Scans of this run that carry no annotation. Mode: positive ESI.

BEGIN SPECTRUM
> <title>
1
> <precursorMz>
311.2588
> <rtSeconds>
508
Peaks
1) 107.051 <5>
2) 107.081 <8>
3) 135.044 <8>
4) 153.057 <9>
5) 181.121 <5>
6) 209.118 <25>
7) 237.114 <19>
8) 255.124 <12>
9) 293.174 <7>
10) 309.127 <7>
11) 309.202 <8>
12) 309.241 <6>
13) 309.278 <19>
14) 311.256 <100>
END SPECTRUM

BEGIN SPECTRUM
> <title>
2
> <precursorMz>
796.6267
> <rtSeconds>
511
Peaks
1) 184.074 <100>
2) 185.076 <5>
3) 196.076 <9>
4) 313.275 <21>
5) 355.281 <6>
6) 425.209 <6>
7) 540.298 <6>
8) 549.473 <12>
9) 794.598 <17>
10) 796.617 <39>
END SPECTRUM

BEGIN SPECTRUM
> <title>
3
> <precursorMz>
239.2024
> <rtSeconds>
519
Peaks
1) 105.071 <7>
2) 109.064 <6>
3) 109.101 <7>
4) 119.089 <8>
5) 130.112 <6>
6) 139.106 <10>
7) 153.128 <10>
8) 177.954 <6>
9) 183.138 <28>
10) 184.122 <6>
11) 219.209 <6>
12) 237.189 <17>
13) 237.220 <59>
14) 239.201 <100>
END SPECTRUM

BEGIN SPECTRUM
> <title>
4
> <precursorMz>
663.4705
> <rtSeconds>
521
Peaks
1) 277.232 <8>
2) 311.254 <17>
3) 312.244 <10>
4) 333.160 <11>
5) 337.108 <11>
6) 338.103 <14>
7) 373.271 <11>
8) 388.246 <15>
9) 389.252 <14>
10) 390.255 <9>
11) 438.325 <9>
12) 465.353 <7>
13) 537.448 <9>
14) 663.463 <100>
END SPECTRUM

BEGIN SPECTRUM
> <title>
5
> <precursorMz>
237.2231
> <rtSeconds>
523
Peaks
1) 109.063 <7>
2) 111.080 <12>
3) 117.074 <5>
4) 125.094 <6>
5) 139.113 <6>
6) 150.128 <8>
7) 165.128 <7>
8) 167.142 <10>
9) 179.106 <9>
10) 183.137 <17>
11) 219.206 <7>
12) 235.168 <31>
13) 235.205 <40>
14) 237.221 <100>
END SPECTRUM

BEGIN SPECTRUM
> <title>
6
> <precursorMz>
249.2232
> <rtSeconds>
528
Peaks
1) 121.089 <9>
2) 123.079 <13>
3) 133.102 <8>
4) 135.084 <13>
5) 137.102 <13>
6) 149.096 <14>
7) 151.110 <9>
8) 159.113 <8>
9) 163.108 <10>
10) 165.127 <11>
11) 206.191 <8>
12) 234.217 <9>
13) 247.203 <37>
14) 249.221 <100>
END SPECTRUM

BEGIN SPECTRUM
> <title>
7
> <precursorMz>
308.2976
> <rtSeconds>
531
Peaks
1) 105.064 <18>
2) 125.100 <18>
3) 133.105 <17>
4) 136.139 <19>
5) 181.131 <23>
6) 209.121 <38>
7) 237.111 <52>
8) 269.190 <19>
9) 292.274 <20>
10) 293.171 <18>
11) 293.288 <19>
12) 306.278 <28>
13) 306.314 <20>
14) 308.294 <100>
END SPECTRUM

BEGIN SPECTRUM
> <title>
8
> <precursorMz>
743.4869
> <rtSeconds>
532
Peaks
1) 184.075 <21>
2) 195.002 <46>
3) 311.254 <9>
4) 377.292 <7>
5) 429.265 <9>
6) 433.235 <6>
7) 455.262 <6>
8) 549.484 <13>
9) 563.544 <6>
10) 575.498 <12>
11) 596.180 <8>
12) 603.531 <8>
13) 741.345 <8>
14) 743.478 <100>
END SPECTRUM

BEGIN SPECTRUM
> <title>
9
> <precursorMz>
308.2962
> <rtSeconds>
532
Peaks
1) 124.076 <8>
2) 140.108 <8>
3) 150.135 <9>
4) 153.055 <7>
5) 209.119 <20>
6) 216.151 <8>
7) 237.112 <16>
8) 255.122 <23>
9) 257.200 <7>
10) 275.275 <7>
11) 276.270 <10>
12) 277.123 <7>
13) 291.272 <8>
14) 308.294 <100>
END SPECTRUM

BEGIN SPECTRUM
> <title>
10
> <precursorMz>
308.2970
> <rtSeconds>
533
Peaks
1) 121.102 <11>
2) 122.095 <9>
3) 123.083 <10>
4) 124.077 <8>
5) 163.150 <7>
6) 209.119 <11>
7) 237.113 <14>
8) 255.122 <8>
9) 263.140 <8>
10) 276.269 <12>
11) 280.261 <11>
12) 291.269 <9>
13) 306.282 <9>
14) 308.295 <100>
END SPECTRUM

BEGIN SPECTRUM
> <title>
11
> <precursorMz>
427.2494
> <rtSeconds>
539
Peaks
1) 125.007 <5>
2) 127.155 <5>
3) 167.105 <6>
4) 187.124 <5>
5) 189.013 <6>
6) 208.178 <5>
7) 243.106 <5>
8) 272.218 <5>
9) 301.139 <7>
10) 315.120 <6>
11) 367.152 <5>
12) 401.237 <5>
13) 425.221 <4>
14) 427.245 <100>
END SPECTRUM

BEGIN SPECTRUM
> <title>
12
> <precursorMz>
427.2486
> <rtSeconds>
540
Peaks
1) 145.973 <4>
2) 167.103 <3>
3) 171.005 <3>
4) 184.068 <3>
5) 189.016 <11>
6) 237.219 <5>
7) 273.049 <4>
8) 274.207 <5>
9) 301.139 <5>
10) 327.125 <4>
11) 330.207 <4>
12) 424.258 <4>
13) 425.235 <4>
14) 427.245 <100>
END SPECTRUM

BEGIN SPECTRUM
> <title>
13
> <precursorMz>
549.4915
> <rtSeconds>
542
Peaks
1) 111.082 <15>
2) 237.222 <82>
3) 238.226 <13>
4) 259.202 <9>
5) 293.245 <9>
6) 297.310 <8>
7) 311.254 <20>
8) 312.258 <14>
9) 313.178 <58>
10) 314.179 <11>
11) 315.186 <8>
12) 315.231 <13>
13) 546.490 <8>
14) 549.483 <100>
END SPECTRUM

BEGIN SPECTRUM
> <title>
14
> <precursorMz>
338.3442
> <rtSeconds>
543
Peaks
1) 100.076 <13>
2) 101.098 <18>
3) 107.090 <12>
4) 109.106 <13>
5) 123.115 <15>
6) 140.078 <15>
7) 224.128 <100>
8) 225.136 <17>
9) 233.230 <17>
10) 268.862 <16>
11) 291.278 <11>
12) 297.230 <10>
13) 321.318 <11>
14) 336.252 <94>
END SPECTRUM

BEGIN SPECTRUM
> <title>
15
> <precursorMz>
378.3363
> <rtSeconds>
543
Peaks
1) 149.022 <7>
2) 184.071 <6>
3) 192.089 <8>
4) 293.184 <8>
5) 297.131 <8>
6) 305.283 <10>
7) 315.189 <8>
8) 339.225 <5>
9) 355.159 <13>
10) 375.261 <13>
11) 376.256 <7>
12) 376.316 <8>
13) 378.335 <100>
END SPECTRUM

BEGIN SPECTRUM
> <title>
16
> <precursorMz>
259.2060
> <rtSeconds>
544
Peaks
1) 105.034 <6>
2) 107.084 <8>
3) 109.102 <12>
4) 139.116 <7>
5) 142.074 <7>
6) 143.087 <8>
7) 157.141 <7>
8) 159.117 <11>
9) 173.132 <7>
10) 256.310 <8>
11) 257.107 <14>
12) 257.186 <6>
13) 257.264 <26>
14) 259.203 <100>
END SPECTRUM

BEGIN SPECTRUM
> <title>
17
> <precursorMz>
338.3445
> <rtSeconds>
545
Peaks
1) 100.074 <10>
2) 107.086 <13>
3) 158.999 <9>
4) 164.143 <9>
5) 167.145 <11>
6) 268.260 <14>
7) 282.265 <10>
8) 293.171 <13>
9) 303.309 <10>
10) 319.298 <18>
11) 321.322 <24>
12) 336.245 <25>
13) 336.327 <22>
14) 338.342 <100>
END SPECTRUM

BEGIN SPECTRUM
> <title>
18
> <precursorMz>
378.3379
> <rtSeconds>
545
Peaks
1) 207.047 <8>
2) 209.058 <7>
3) 237.212 <7>
4) 249.224 <7>
5) 281.110 <8>
6) 337.215 <10>
7) 338.159 <5>
8) 355.156 <6>
9) 363.329 <8>
10) 368.818 <6>
11) 370.276 <7>
12) 370.809 <6>
13) 378.334 <100>
END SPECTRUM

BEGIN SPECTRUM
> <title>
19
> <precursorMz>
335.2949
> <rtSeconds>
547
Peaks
1) 86.017 <9>
2) 111.122 <10>
3) 121.064 <10>
4) 131.009 <10>
5) 171.113 <9>
6) 275.242 <9>
7) 294.183 <9>
8) 295.168 <17>
9) 297.217 <13>
10) 319.220 <12>
11) 319.300 <10>
12) 320.302 <12>
13) 333.166 <100>
14) 333.274 <40>
END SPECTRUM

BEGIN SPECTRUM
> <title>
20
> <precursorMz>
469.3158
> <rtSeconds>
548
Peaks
1) 137.062 <8>
2) 235.199 <8>
3) 237.222 <51>
4) 238.231 <10>
5) 259.205 <13>
6) 266.113 <6>
7) 324.214 <5>
8) 331.224 <7>
9) 350.248 <6>
10) 358.180 <7>
11) 429.295 <8>
12) 467.309 <9>
13) 467.359 <5>
14) 469.312 <100>
END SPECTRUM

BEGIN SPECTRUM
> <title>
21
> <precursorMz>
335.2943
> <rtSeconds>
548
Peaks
1) 108.080 <9>
2) 147.119 <10>
3) 153.103 <9>
4) 191.175 <14>
5) 193.160 <10>
6) 219.176 <9>
7) 224.136 <8>
8) 247.204 <10>
9) 318.201 <9>
10) 320.300 <12>
11) 333.165 <100>
12) 333.235 <24>
13) 333.275 <50>
14) 335.292 <21>
END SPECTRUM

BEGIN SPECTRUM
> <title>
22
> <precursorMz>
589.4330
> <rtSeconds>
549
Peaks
1) 205.094 <6>
2) 233.169 <7>
3) 271.203 <7>
4) 301.139 <6>
5) 311.257 <8>
6) 315.157 <11>
7) 321.279 <9>
8) 333.172 <10>
9) 337.310 <11>
10) 351.244 <7>
11) 353.258 <8>
12) 579.060 <8>
13) 587.421 <6>
14) 589.428 <100>
END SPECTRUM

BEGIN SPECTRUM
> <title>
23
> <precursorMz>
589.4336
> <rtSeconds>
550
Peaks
1) 204.158 <10>
2) 289.219 <8>
3) 295.057 <6>
4) 333.170 <12>
5) 337.103 <14>
6) 337.226 <7>
7) 337.271 <17>
8) 337.311 <20>
9) 338.109 <9>
10) 338.308 <15>
11) 351.232 <8>
12) 353.274 <6>
13) 587.368 <7>
14) 589.427 <100>
END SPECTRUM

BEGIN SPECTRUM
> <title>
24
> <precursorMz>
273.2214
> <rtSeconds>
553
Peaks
1) 105.069 <11>
2) 132.093 <8>
3) 135.082 <10>
4) 147.115 <10>
5) 149.060 <7>
6) 157.005 <8>
7) 161.129 <7>
8) 183.117 <8>
9) 188.083 <11>
10) 189.129 <11>
11) 199.108 <8>
12) 215.180 <17>
13) 271.199 <36>
14) 273.219 <100>
END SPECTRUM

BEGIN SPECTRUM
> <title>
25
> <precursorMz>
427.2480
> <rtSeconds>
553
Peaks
1) 97.101 <7>
2) 113.134 <6>
3) 127.149 <10>
4) 141.165 <8>
5) 142.166 <7>
6) 178.094 <8>
7) 196.218 <7>
8) 197.225 <34>
9) 213.221 <10>
10) 226.105 <7>
11) 301.142 <24>
12) 345.054 <9>
13) 425.286 <100>
14) 427.245 <68>
END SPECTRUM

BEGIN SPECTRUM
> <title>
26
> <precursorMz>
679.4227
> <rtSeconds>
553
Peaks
1) 124.886 <5>
2) 198.153 <6>
3) 267.124 <6>
4) 337.100 <10>
5) 349.240 <5>
6) 365.142 <7>
7) 379.243 <6>
8) 427.249 <10>
9) 430.286 <5>
10) 472.215 <5>
11) 576.336 <7>
12) 603.356 <5>
13) 677.480 <4>
14) 679.417 <100>
END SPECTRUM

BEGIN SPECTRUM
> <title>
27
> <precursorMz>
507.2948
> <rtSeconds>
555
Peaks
1) 105.074 <8>
2) 180.073 <9>
3) 181.088 <11>
4) 251.236 <37>
5) 253.156 <8>
6) 259.205 <100>
7) 260.206 <19>
8) 261.181 <10>
9) 269.211 <8>
10) 273.220 <56>
11) 274.227 <12>
12) 504.331 <9>
13) 505.338 <8>
14) 507.292 <20>
END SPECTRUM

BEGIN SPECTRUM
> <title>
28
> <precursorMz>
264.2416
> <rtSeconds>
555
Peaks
1) 93.070 <16>
2) 105.071 <24>
3) 121.068 <15>
4) 125.093 <19>
5) 127.073 <30>
6) 133.096 <27>
7) 151.114 <25>
8) 155.107 <100>
9) 163.114 <17>
10) 165.127 <31>
11) 179.147 <30>
12) 193.159 <19>
13) 211.167 <22>
14) 264.241 <62>
END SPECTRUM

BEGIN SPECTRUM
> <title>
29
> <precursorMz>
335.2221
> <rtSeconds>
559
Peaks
1) 123.066 <4>
2) 149.023 <6>
3) 168.030 <10>
4) 223.098 <6>
5) 230.169 <4>
6) 251.238 <5>
7) 277.211 <6>
8) 281.196 <5>
9) 293.182 <4>
10) 317.291 <7>
11) 333.165 <32>
12) 333.236 <10>
13) 333.329 <8>
14) 335.218 <100>
END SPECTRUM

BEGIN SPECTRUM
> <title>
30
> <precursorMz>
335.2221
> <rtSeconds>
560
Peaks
1) 149.024 <4>
2) 157.100 <3>
3) 168.029 <5>
4) 223.096 <6>
5) 224.096 <4>
6) 250.838 <4>
7) 266.243 <3>
8) 274.226 <5>
9) 317.241 <3>
10) 332.337 <4>
11) 333.167 <35>
12) 333.237 <8>
13) 333.274 <6>
14) 335.219 <100>
END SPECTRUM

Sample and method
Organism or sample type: Cyanobacteria
Instrument: maXis
Preparation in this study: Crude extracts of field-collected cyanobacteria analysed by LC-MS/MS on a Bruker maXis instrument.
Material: field-collected marine cyanobacteria crude extract
Method: maXis LC-MS/MS
Study: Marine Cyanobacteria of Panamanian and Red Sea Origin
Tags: cyanobacteria
